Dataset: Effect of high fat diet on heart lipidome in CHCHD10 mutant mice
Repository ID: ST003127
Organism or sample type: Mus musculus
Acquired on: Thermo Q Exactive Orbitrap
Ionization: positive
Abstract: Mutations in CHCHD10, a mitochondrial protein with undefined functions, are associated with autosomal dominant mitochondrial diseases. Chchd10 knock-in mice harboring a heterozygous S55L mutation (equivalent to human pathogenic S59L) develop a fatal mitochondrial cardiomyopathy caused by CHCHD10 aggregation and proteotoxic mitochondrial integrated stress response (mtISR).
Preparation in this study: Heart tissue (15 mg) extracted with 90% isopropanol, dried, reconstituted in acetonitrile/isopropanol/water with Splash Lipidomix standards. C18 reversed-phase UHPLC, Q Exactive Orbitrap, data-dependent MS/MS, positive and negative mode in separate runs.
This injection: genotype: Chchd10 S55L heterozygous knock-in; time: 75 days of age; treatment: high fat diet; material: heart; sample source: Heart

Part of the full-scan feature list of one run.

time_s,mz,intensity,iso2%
1216,816.5518,5.3e5,-
1216,1007.8145,3.4e5,-
1216,631.5654,3.0e5,-
1217,589.4800,3.5e6,11
1217,643.5291,2.0e6,-
1217,549.4874,1.8e6,11
1217,750.5595,1.5e6,-
1217,829.6821,1.4e6,-
1217,605.4539,9.8e5,-
1217,880.6130,3.3e5,-
1217,361.2730,2.7e5,-
1217,596.5243,2.1e5,-
1218,584.5246,4.7e6,8
1218,852.5870,7.5e5,29
1218,808.6656,3.7e5,-
1218,567.4976,2.9e5,-
1218,736.5862,2.7e5,-
1218,718.2940,2.5e5,-
1218,387.2890,2.3e5,-
1218,438.3787,2.2e5,-
1218,511.4720,2.2e5,-
1218,870.6204,2.1e5,-
1218,591.5688,1.9e5,-
1219,830.6050,3.5e6,17
1219,691.5265,2.2e6,-
1219,1190.7681,1.5e6,-
1219,794.6418,6.6e5,-
1219,669.5443,6.5e5,-
1219,1171.7542,5.2e5,37
1219,1006.8120,4.6e5,-
1219,757.5927,3.5e5,-
1219,696.5760,2.7e5,-
1219,847.6674,2.4e5,-
1219,754.6163,2.0e5,-
1221,825.6849,1.3e6,16
1221,697.3651,1.2e6,-
1221,922.2898,6.8e5,66
1221,830.6513,6.0e5,-
1221,582.5452,2.0e5,-
1222,782.6476,5.3e5,-
